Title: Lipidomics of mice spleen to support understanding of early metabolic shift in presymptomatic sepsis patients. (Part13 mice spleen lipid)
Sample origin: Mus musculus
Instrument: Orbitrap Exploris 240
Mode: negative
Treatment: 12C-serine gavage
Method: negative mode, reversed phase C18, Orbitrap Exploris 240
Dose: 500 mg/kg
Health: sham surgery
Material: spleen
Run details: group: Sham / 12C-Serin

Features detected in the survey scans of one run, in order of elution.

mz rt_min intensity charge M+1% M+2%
1026.162 14.62 1.4e5 - - -
261.892 14.63 1.6e5 - - -
706.636 14.63 1.1e5 1 47 -
1324.142 14.63 1.0e5 - - -
697.610 14.65 1.9e5 1 43 -
670.591 14.66 3.3e5 1 48 35
870.703 14.66 1.2e5 - - -
1398.237 14.67 7.1e5 1 125 91
1293.225 14.67 5.0e5 1 114 -
310.931 14.67 3.6e5 - - -
241.057 14.67 3.3e5 - - -
203.087 14.67 2.9e5 - - -
387.097 14.67 1.9e5 1 28 -
1495.361 14.67 1.8e5 1 106 97
640.838 14.67 1.1e5 - - -
650.867 14.67 9.8e4 - - -
1218.135 14.68 7.6e5 1 110 -
297.047 14.68 7.1e5 1 19 11
225.025 14.68 6.5e5 - - -
1217.134 14.68 5.8e5 - - -
378.918 14.68 4.5e5 - - -
240.059 14.68 3.3e5 - - -
1311.186 14.68 3.0e5 1 69 -
1173.289 14.68 2.5e5 1 107 -
1482.345 14.68 1.8e5 1 117 -
582.880 14.68 1.6e5 - - -
1367.156 14.68 1.0e5 - - -
1404.234 14.68 1.0e5 1 45 -
1221.133 14.69 3.7e5 1 56 -
203.074 14.69 1.2e5 - - -
877.214 14.69 1.0e5 1 76 -
743.139 14.73 3.7e5 1 70 53
1298.172 14.74 1.4e5 1 113 91
1375.247 14.74 1.3e5 1 67 62
746.138 14.74 1.1e5 1 49 -
1306.210 14.74 1.1e5 - - -
1451.262 14.74 1.0e5 1 106 -
1311.206 14.75 2.4e5 - - -
1288.280 14.75 1.1e5 1 89 76
1252.217 14.76 4.0e5 - - -
299.002 14.76 1.4e5 - - -
1397.237 14.77 5.7e5 - - -
713.574 14.77 5.1e5 1 46 11
784.403 14.77 3.9e5 1 44 95
1402.235 14.77 3.1e5 1 52 -
794.432 14.77 2.2e5 1 53 62
219.845 14.77 2.1e5 - - -
781.562 14.77 1.8e5 1 40 -
221.842 14.77 1.5e5 - - -
788.399 14.77 1.5e5 1 39 -
493.242 14.77 1.5e5 1 25 -
712.578 14.77 1.5e5 - - -
502.137 14.77 1.4e5 1 27 64
785.536 14.77 1.3e5 1 54 -
225.897 14.77 1.3e5 - - -
1435.212 14.77 1.3e5 1 85 85
239.949 14.77 1.1e5 - - -
229.921 14.77 1.0e5 - - -
1278.101 14.78 1.5e5 1 121 88
215.868 14.78 1.3e5 - - -
210.950 14.78 1.3e5 - - -
263.889 14.78 1.2e5 - - -
1254.218 14.78 1.1e5 - - -
1440.193 14.79 2.0e5 1 116 -
261.892 14.80 1.8e5 - - -
1173.290 14.80 1.5e5 1 103 97
205.840 14.80 1.4e5 - - -
1301.245 14.81 2.8e5 1 126 -
207.837 14.81 1.5e5 - - -
1097.201 14.82 3.2e5 - - -
1225.226 14.82 2.6e5 1 92 69
1223.227 14.82 1.8e5 1 113 -
875.145 14.82 1.1e5 1 67 67
1187.251 14.84 8.4e5 1 118 -
1416.222 14.84 7.3e5 1 93 80
1099.200 14.84 4.0e5 1 62 40
1414.223 14.84 3.9e5 1 127 -
1098.202 14.84 3.6e5 - - -
1405.326 14.84 3.3e5 1 110 -
1425.252 14.84 2.7e5 1 112 83
1406.192 14.84 2.2e5 1 99 -
1424.251 14.84 1.7e5 - - -
1405.197 14.84 1.2e5 - - -
1312.210 14.85 2.3e5 1 68 -
1367.143 14.86 1.5e5 - - -
1027.161 14.86 1.3e5 - - -
720.651 14.86 1.1e5 1 47 -
1253.218 14.87 2.1e5 1 51 -
1442.191 14.87 1.9e5 - - -
1088.128 14.87 1.2e5 - - -
239.060 14.88 8.2e5 - - -
1251.217 14.88 7.6e5 - - -
313.078 14.88 7.3e5 1 22 15
224.027 14.88 5.1e5 1 9 -
297.047 14.88 5.1e5 - - -
225.025 14.88 3.6e5 - - -
240.059 14.88 1.0e5 - - -
1337.269 14.89 4.2e5 1 124 -
684.606 14.90 8.5e5 1 47 41
1439.194 14.90 1.6e5 - - -
711.625 14.91 5.1e5 1 43 12
762.622 14.91 2.3e5 1 52 -
707.613 14.91 1.1e5 1 48 -
1443.188 14.92 1.2e5 - - -
207.837 14.95 1.5e5 - - -
341.049 14.95 9.8e4 - - -
261.892 14.96 1.7e5 - - -
1175.288 14.96 1.2e5 - - -
1454.261 14.96 1.1e5 1 69 39
502.138 14.96 1.1e5 1 29 -
215.868 14.96 1.0e5 - - -
205.840 14.97 1.7e5 - - -
1301.245 14.97 1.5e5 1 112 -
221.842 14.97 1.2e5 - - -
1098.202 14.98 2.3e5 1 100 73
1097.201 14.98 2.1e5 - - -
1372.195 14.99 1.3e5 1 85 -
219.845 15.01 1.9e5 - - -
263.889 15.02 1.0e5 - - -
743.139 15.06 2.5e5 1 71 62
224.027 15.07 3.0e5 - - -
297.047 15.07 2.6e5 - - -
696.651 15.07 2.4e5 1 44 10
776.434 15.07 1.2e5 1 34 -
1495.965 15.07 1.0e5 1 81 -
239.060 15.08 6.0e5 - - -
313.078 15.08 4.2e5 1 25 15
225.025 15.08 2.3e5 - - -
1278.301 15.08 1.3e5 - - -
1280.301 15.08 1.1e5 - - -
1446.950 15.11 1.2e5 - - -
1395.933 15.12 1.5e5 1 85 37
1279.300 15.12 1.4e5 - - -
1277.301 15.12 1.1e5 - - -
207.837 15.15 1.7e5 - - -
1493.946 15.16 1.3e5 1 93 -
341.049 15.16 1.0e5 - - -
1471.960 15.17 5.3e5 1 97 -
1443.932 15.17 2.8e5 1 82 47
205.840 15.18 1.6e5 - - -
261.892 15.19 2.2e5 - - -
493.242 15.19 1.5e5 - - -
229.921 15.19 1.1e5 - - -
1400.234 15.20 4.0e5 1 75 -
1397.235 15.20 3.2e5 - - -
219.845 15.20 2.8e5 - - -
502.138 15.20 2.0e5 1 26 64
221.842 15.20 1.9e5 - - -
494.106 15.20 1.5e5 1 21 32
263.889 15.20 1.5e5 - - -
299.002 15.20 1.3e5 - - -
215.868 15.20 1.1e5 - - -
492.109 15.21 1.3e5 1 34 -
1469.946 15.22 7.8e5 1 90 -
723.478 15.23 1.1e5 2 92 -
224.027 15.25 2.6e5 - - -
313.078 15.25 2.6e5 1 28 17
297.047 15.25 2.0e5 - - -
1025.162 15.25 9.8e4 - - -
239.060 15.26 4.5e5 - - -
225.025 15.26 1.8e5 - - -
1473.980 15.28 6.0e5 1 93 46
1495.962 15.29 1.2e5 1 80 85
207.837 15.35 1.4e5 - - -
1445.947 15.40 1.3e5 1 88 -
1423.965 15.41 4.0e5 1 85 46
239.060 15.42 2.9e5 - - -
313.078 15.42 1.8e5 1 19 17
224.027 15.42 1.2e5 - - -
297.047 15.42 1.1e5 1 21 -
225.025 15.42 1.1e5 - - -
1471.962 15.45 4.3e5 1 92 -
1475.995 15.48 6.0e5 1 89 46
1497.978 15.48 1.2e5 1 72 -
223.028 15.58 6.5e5 - - -
1425.979 15.65 1.6e5 1 99 39
1451.996 15.66 7.0e5 1 90 39
1473.978 15.66 2.1e5 1 96 -
502.138 15.68 1.5e5 - - -
1478.011 15.69 3.0e5 1 87 48
223.028 15.73 4.0e5 - - -
1427.996 15.87 1.1e5 1 87 41
1454.010 15.88 1.2e5 1 76 39
205.840 15.91 1.4e5 - - -
1053.884 16.53 2.1e5 1 78 27
491.359 16.86 1.6e5 1 34 -
582.880 16.86 1.3e5 1 20 -
377.273 16.87 1.3e5 - - -
919.708 16.87 1.1e5 1 83 43
504.135 16.89 9.8e4 - - -
227.496 18.16 1.1e5 - - -
263.889 19.16 1.5e5 - - -
393.172 19.20 1.1e5 - - -
379.156 19.40 1.1e5 - - -
323.909 19.54 1.3e5 - - -
394.891 20.19 1.0e5 - - -
212.911 20.37 1.0e5 - - -
444.891 20.53 9.8e4 - - -
265.951 20.55 2.1e5 - - -
568.840 20.57 1.1e5 - - -
238.932 20.59 3.0e5 - - -
296.890 20.70 1.3e5 - - -
401.925 20.84 1.7e5 - - -
469.913 20.86 1.5e5 - - -
333.938 20.87 2.3e5 - - -
299.919 20.89 1.2e5 1 17 -
367.906 20.92 2.1e5 1 20 -
435.894 20.92 1.3e5 1 26 17
503.881 20.95 1.2e5 - - -
306.919 20.97 3.7e5 - - -
374.906 20.97 2.3e5 - - -
442.894 20.98 3.0e5 - - -
343.994 20.98 2.1e5 - - -
537.901 20.98 1.6e5 - - -
240.929 20.98 1.2e5 - - -
673.874 20.98 1.1e5 - - -
578.869 20.99 3.5e5 - - -
510.881 20.99 3.3e5 - - -
646.856 20.99 2.6e5 - - -
714.843 20.99 2.1e5 - - -
782.830 20.99 1.5e5 - - -
308.917 20.99 1.4e5 - - -
605.888 20.99 1.3e5 - - -
352.912 20.99 1.2e5 - - -
741.861 20.99 1.1e5 - - -
580.866 20.99 1.1e5 - - -
512.878 20.99 1.0e5 - - -
215.868 21.00 2.0e5 - - -
575.863 21.00 1.6e5 - - -
847.812 21.00 1.3e5 - - -
235.926 21.01 7.7e5 1 6 -
249.978 21.01 4.6e5 - - -
371.901 21.01 3.9e5 - - -
439.888 21.01 3.5e5 - - -
203.087 21.01 2.7e5 - - -
507.876 21.01 2.3e5 - - -
779.824 21.01 2.0e5 1 70 -
643.850 21.01 2.0e5 - - -
711.837 21.01 1.9e5 - - -
227.894 21.01 1.7e5 - - -
850.817 21.01 1.4e5 1 41 47
757.832 21.01 1.2e5 - - -
828.823 21.01 1.2e5 - - -
915.800 21.01 1.1e5 - - -
724.872 21.02 6.0e5 1 14 -
792.859 21.02 4.6e5 1 13 -
672.859 21.02 4.1e5 - - -
808.834 21.02 3.4e5 - - -
860.847 21.02 3.0e5 - - -
922.817 21.02 2.2e5 1 28 -
876.821 21.02 2.2e5 - - -
928.835 21.02 2.0e5 - - -
944.809 21.02 1.8e5 - - -
838.851 21.02 1.5e5 1 34 -
203.074 21.02 1.3e5 - - -
688.833 21.02 1.3e5 - - -
1012.796 21.02 1.2e5 - - -
594.844 21.02 1.2e5 - - -
662.834 21.02 1.2e5 - - -
918.806 21.02 1.1e5 - - -
984.785 21.02 1.1e5 - - -
938.791 21.02 1.1e5 1 64 -
912.789 21.02 1.0e5 - - -
689.846 21.02 9.9e4 - - -
656.885 21.03 7.4e5 1 15 6
650.867 21.03 4.9e5 1 18 -
604.871 21.03 4.7e5 - - -
740.846 21.03 4.3e5 - - -
566.903 21.03 4.3e5 1 25 15
718.854 21.03 4.3e5 1 22 10
536.884 21.03 4.1e5 - - -
310.931 21.03 4.1e5 - - -
634.890 21.03 3.7e5 1 19 22
430.928 21.03 3.7e5 1 23 19
786.841 21.03 3.4e5 1 26 -
498.916 21.03 3.1e5 1 24 12
468.896 21.03 3.0e5 - - -
702.878 21.03 2.6e5 1 28 28
854.829 21.03 2.6e5 1 24 20
770.865 21.03 2.4e5 1 36 -
734.828 21.03 2.2e5 - - -
990.804 21.03 2.0e5 1 29 -
666.841 21.03 1.8e5 - - -
400.909 21.03 1.7e5 - - -
824.809 21.03 1.5e5 1 52 -
802.816 21.03 1.5e5 1 44 -
892.794 21.03 1.4e5 1 60 -
996.824 21.03 1.3e5 - - -
730.821 21.03 1.3e5 - - -
900.822 21.03 1.2e5 - - -
756.820 21.03 1.2e5 - - -
1002.770 21.03 1.1e5 - - -
934.784 21.03 1.1e5 1 48 -
640.841 21.03 1.0e5 - - -
1058.790 21.03 1.0e5 - - -
809.847 21.03 1.0e5 - - -
332.922 21.03 1.0e5 - - -
458.880 21.03 1.0e5 - - -
294.953 21.04 8.3e5 1 15 15
378.918 21.04 6.1e5 - - -
514.893 21.04 5.3e5 1 15 -
866.796 21.04 1.8e5 - - -
798.809 21.04 1.6e5 - - -
870.803 21.04 1.4e5 1 57 33
696.861 21.04 1.3e5 - - -
1006.777 21.04 1.2e5 - - -
848.812 21.04 1.2e5 1 51 -
776.813 21.04 1.1e5 - - -
572.854 21.04 1.0e5 - - -
832.835 21.04 9.9e4 - - -
582.880 21.05 5.3e5 1 8 -
446.905 21.05 3.8e5 - - -
598.854 21.05 1.9e5 - - -
628.873 21.05 1.4e5 1 40 -
916.799 21.05 1.1e5 - - -
394.891 21.05 9.9e4 - - -
712.837 21.06 1.7e5 - - -
390.892 21.06 1.2e5 - - -
526.867 21.06 1.2e5 - - -
254.917 21.08 1.7e5 - - -
530.867 21.08 1.4e5 - - -
644.850 21.09 1.8e5 - - -
322.904 21.09 1.5e5 - - -
420.841 21.10 1.2e5 - - -
560.886 21.11 1.3e5 1 27 -
492.898 21.13 1.3e5 - - -
424.911 21.15 1.5e5 - - -
576.863 21.18 1.9e5 1 14 -
272.959 21.20 1.3e5 - - -
622.856 21.22 1.0e5 1 23 -
508.876 21.23 2.5e5 - - -
706.820 21.24 1.1e5 - - -
554.869 21.32 1.1e5 - - -
205.988 21.33 4.6e5 - - -
352.853 21.33 4.3e5 - - -
227.894 21.33 3.7e5 - - -
229.920 21.33 3.4e5 - - -
231.932 21.33 3.2e5 - - -
241.946 21.33 2.9e5 - - -
420.841 21.33 1.6e5 - - -
361.889 21.33 1.4e5 - - -
233.931 21.33 1.1e5 - - -
352.853 21.64 7.3e5 - - -
239.949 21.64 6.1e5 - - -
205.988 21.64 3.1e5 - - -
227.894 21.64 2.5e5 - - -
304.870 21.64 2.3e5 - - -
241.946 21.64 1.8e5 - - -
361.889 21.64 1.4e5 - - -
